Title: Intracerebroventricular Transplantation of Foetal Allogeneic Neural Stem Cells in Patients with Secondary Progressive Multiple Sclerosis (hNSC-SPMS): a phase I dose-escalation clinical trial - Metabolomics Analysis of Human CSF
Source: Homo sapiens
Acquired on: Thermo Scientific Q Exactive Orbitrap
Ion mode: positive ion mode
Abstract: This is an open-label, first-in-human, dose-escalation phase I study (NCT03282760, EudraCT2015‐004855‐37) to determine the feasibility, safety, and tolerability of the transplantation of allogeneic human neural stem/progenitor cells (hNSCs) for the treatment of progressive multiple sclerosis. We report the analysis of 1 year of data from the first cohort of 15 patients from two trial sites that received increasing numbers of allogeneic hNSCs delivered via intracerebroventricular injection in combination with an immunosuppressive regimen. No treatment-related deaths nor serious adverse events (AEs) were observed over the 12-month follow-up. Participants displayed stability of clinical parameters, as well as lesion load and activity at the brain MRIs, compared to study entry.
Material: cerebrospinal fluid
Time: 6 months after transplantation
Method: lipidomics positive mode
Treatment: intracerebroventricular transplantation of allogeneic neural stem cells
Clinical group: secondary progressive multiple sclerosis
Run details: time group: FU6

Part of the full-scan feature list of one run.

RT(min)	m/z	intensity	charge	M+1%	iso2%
0.29	498.9260	2.2e5	-	-	-
0.29	704.7440	2.2e5	-	-	-
0.29	924.7113	2.1e5	-	-	-
0.29	890.7970	2.1e5	-	-	-
0.29	356.9673	2.0e5	-	-	-
0.29	306.9062	2.0e5	-	-	-
0.29	554.8877	2.0e5	-	-	-
0.29	288.9802	1.9e5	-	-	-
0.29	600.8065	1.9e5	-	-	-
0.29	624.8505	1.5e5	-	-	-
0.29	378.8417	1.4e5	-	-	-
0.29	165.0135	1.4e5	-	-	-
0.31	524.7938	2.9e5	-	-	-
0.31	388.9091	2.8e5	-	-	-
0.31	318.8606	2.8e5	-	-	-
0.31	912.8446	2.7e5	-	-	-
0.31	152.0221	2.6e5	-	-	-
0.31	487.1091	2.5e5	-	-	-
0.31	400.8895	2.4e5	-	-	-
0.31	482.9132	2.4e5	-	-	-
0.31	207.0143	2.3e5	-	-	-
0.31	402.8863	2.2e5	-	-	-
0.31	154.0586	2.2e5	-	-	-
0.31	162.0501	2.0e5	-	-	-
0.31	482.8668	1.9e5	-	-	-
0.31	970.8029	1.9e5	-	-	-
0.31	540.8511	1.9e5	-	-	-
0.31	910.8473	1.9e5	-	-	-
0.31	506.8251	1.8e5	-	-	-
0.31	404.8576	1.7e5	-	-	-
0.31	413.0050	1.6e5	-	-	-
0.34	772.8013	2.7e5	-	-	-
0.34	564.8953	2.7e5	-	-	-
0.34	934.8918	2.6e5	-	-	-
0.34	386.8292	2.5e5	-	-	-
0.34	690.7974	2.5e5	-	-	-
0.34	195.0875	2.3e5	-	-	-
0.34	389.0404	2.2e5	-	-	-
0.34	234.1211	2.2e5	-	-	-
0.34	355.0824	2.2e5	-	-	-
0.34	566.8926	2.1e5	-	-	-
0.34	634.9186	1.9e5	-	-	-
0.34	213.0219	1.7e5	-	-	-
0.34	495.0078	1.6e5	-	-	-
0.34	286.9430	1.6e5	-	-	-
0.34	748.7561	1.5e5	-	-	-
0.34	510.9456	1.3e5	-	-	-
0.36	670.9399	2.9e5	-	-	-
0.36	450.9491	2.9e5	-	-	-
0.36	627.0205	2.8e5	-	-	-
0.36	231.6643	2.8e5	-	-	-
0.36	254.9826	2.7e5	-	-	-
0.36	694.9836	2.7e5	-	-	-
0.36	878.8477	2.5e5	-	-	-
0.36	616.9918	2.4e5	-	-	-
0.36	384.8321	2.4e5	-	-	-
0.36	426.9304	2.3e5	-	-	-
0.36	452.9860	2.0e5	-	-	-
0.36	314.9824	1.8e5	-	-	-
0.36	342.9308	1.5e5	-	-	-
0.38	390.9364	2.6e5	-	-	-
0.38	500.9914	2.6e5	-	-	-
0.38	554.9170	2.6e5	-	-	-
0.38	578.9603	2.5e5	-	-	-
0.38	286.8598	2.5e5	-	-	-
0.38	582.9945	2.4e5	-	-	-
0.38	418.9884	2.3e5	-	-	-
0.38	228.0214	2.2e5	-	-	-
0.38	530.8981	2.1e5	-	-	-
0.38	395.0273	2.1e5	-	-	-
0.38	184.9772	2.0e5	-	-	-
0.38	322.9700	1.9e5	-	-	-
0.38	784.8965	1.8e5	-	-	-
0.38	450.9764	1.4e5	-	-	-
0.38	366.8917	1.4e5	-	-	-
0.40	726.9351	2.8e5	-	-	-
0.40	226.9043	2.6e5	-	-	-
0.40	808.9379	2.0e5	-	-	-
0.40	441.2241	1.7e5	-	-	-
0.40	423.2134	1.6e5	-	-	-
0.40	363.0147	1.5e5	-	-	-
0.40	649.1229	1.4e5	-	-	-
0.40	280.9615	1.0e5	-	-	-
0.42	250.1773	2.1e5	-	-	-
0.42	341.0333	1.7e5	-	-	-
0.42	287.0167	1.6e5	-	-	-
0.42	286.9961	1.4e5	-	-	-
0.42	413.2655	1.3e5	-	-	-
0.42	352.9678	1.2e5	-	-	-
0.42	197.1005	1.1e5	-	-	-
0.42	279.0295	9.7e4	-	-	-
0.42	489.2241	8.3e4	-	-	-
0.44	282.2033	1.0e5	-	-	-
0.44	304.9620	9.4e4	-	-	-
0.44	397.1405	8.2e4	-	-	-
0.44	427.0673	7.0e4	-	-	-
0.44	516.9731	6.5e4	-	-	-
0.44	651.1212	5.4e4	-	-	-
0.46	501.0858	2.8e5	1	41	30
0.46	762.9818	5.6e4	-	-	-
0.46	272.0171	3.3e4	-	-	-
0.48	135.0801	2.5e5	-	-	-
0.48	529.2906	1.2e5	-	-	-
0.48	672.9949	9.2e4	-	-	-
0.48	127.9290	8.0e4	-	-	-
0.48	598.9767	7.9e4	-	-	-
0.48	288.0296	7.1e4	-	-	-
0.48	754.9973	6.3e4	-	-	-
0.48	297.0061	5.6e4	-	-	-
0.48	330.9564	5.4e4	-	-	-
0.48	413.0899	5.2e4	-	-	-
0.48	451.0016	4.9e4	-	-	-
0.48	844.9854	4.1e4	-	-	-
0.48	261.1304	4.0e4	-	-	-
0.48	331.9544	3.6e4	-	-	-
0.48	550.9717	3.3e4	-	-	-
0.50	575.0152	2.5e5	1	34	-
0.50	846.4397	1.7e5	-	-	-
0.50	657.0176	1.6e5	-	-	-
0.50	590.9922	1.4e5	-	-	-
0.50	739.0200	1.1e5	1	27	-
0.50	516.3316	9.9e4	-	-	-
0.50	222.0049	8.4e4	-	-	-
0.50	821.0233	8.3e4	-	-	-
0.50	680.9787	6.2e4	-	-	-
0.50	903.0257	5.2e4	-	-	-
0.50	659.0175	4.3e4	-	-	-
0.50	614.9531	4.0e4	-	-	-
0.50	778.9586	3.1e4	-	-	-
0.52	508.9898	2.1e5	-	-	-
0.52	249.0013	1.3e5	-	-	-
0.52	363.9545	6.6e4	-	-	-
0.52	147.1126	5.9e4	-	-	-
0.52	360.9579	4.9e4	-	-	-
0.54	426.9867	2.2e5	-	-	-
0.54	217.1044	1.3e5	-	-	-
0.54	353.0694	1.3e5	-	-	-
0.54	248.0045	1.0e5	-	-	-
0.54	370.9949	6.3e4	-	-	-
0.54	290.9776	2.6e4	-	-	-
0.56	154.0861	4.9e4	-	-	-
0.56	392.2868	3.5e4	-	-	-
0.56	228.2683	2.6e4	-	-	-
0.59	448.1164	3.4e4	-	-	-
0.59	144.1018	2.2e4	-	-	-
0.61	355.0277	1.4e5	-	-	-
0.61	452.9977	8.3e4	-	-	-
0.61	535.0010	6.1e4	-	-	-
0.61	183.0113	5.1e4	-	-	-
0.61	617.0039	5.1e4	-	-	-
0.61	198.9888	4.5e4	-	-	-
0.61	505.1978	3.9e4	-	-	-
0.61	442.2270	2.7e4	-	-	-
0.61	225.0715	2.2e4	-	-	-
0.63	288.9917	1.4e5	-	-	-
0.63	206.0272	1.2e5	-	-	-
0.63	412.0113	9.9e4	-	-	-
0.63	417.1236	3.6e4	-	-	-
0.63	457.1980	3.1e4	-	-	-
0.63	427.9906	2.4e4	-	-	-
0.63	357.0244	2.3e4	-	-	-
0.65	429.0465	2.5e5	1	31	-
0.65	415.1271	1.5e5	-	-	-
0.65	362.9564	3.9e4	-	-	-
0.65	358.0660	2.1e4	-	-	-
0.67	345.0462	1.2e5	1	29	-
0.67	279.0296	1.0e5	-	-	-
0.67	339.0420	8.0e4	-	-	-
0.67	367.0407	6.0e4	-	-	-
0.67	301.0114	5.9e4	-	-	-
0.67	326.0641	5.8e4	-	-	-
0.67	345.0586	5.6e4	-	-	-
0.67	286.0368	5.4e4	-	-	-
0.67	385.1189	5.4e4	-	-	-
0.67	287.0344	5.2e4	-	-	-
0.67	361.0236	5.0e4	-	-	-
0.67	367.0281	4.5e4	-	-	-
0.67	384.9761	2.2e4	-	-	-
0.69	309.2055	1.9e5	-	-	-
0.69	331.1876	4.6e4	-	-	-
0.69	369.2617	2.7e4	-	-	-
0.69	184.0565	2.2e4	-	-	-
0.71	241.0357	6.4e4	-	-	-
0.71	202.1285	5.3e4	-	-	-
0.71	281.9515	5.3e4	-	-	-
0.71	241.2158	3.7e4	-	-	-
0.71	553.0206	2.5e4	-	-	-
0.71	206.9888	2.5e4	-	-	-
0.71	209.1281	2.1e4	-	-	-
0.73	165.0006	3.6e4	-	-	-
0.73	155.1177	2.8e4	-	-	-
0.73	596.2229	2.6e4	-	-	-
0.73	219.0299	2.5e4	-	-	-
0.73	612.1647	2.1e4	-	-	-
0.75	285.1171	2.9e5	-	-	-
0.75	271.0478	2.6e5	-	-	-
0.75	338.1081	2.6e5	1	17	-
0.75	329.1260	2.5e5	-	-	-
0.75	266.0689	2.5e5	-	-	-
0.75	331.1052	2.4e5	-	-	-
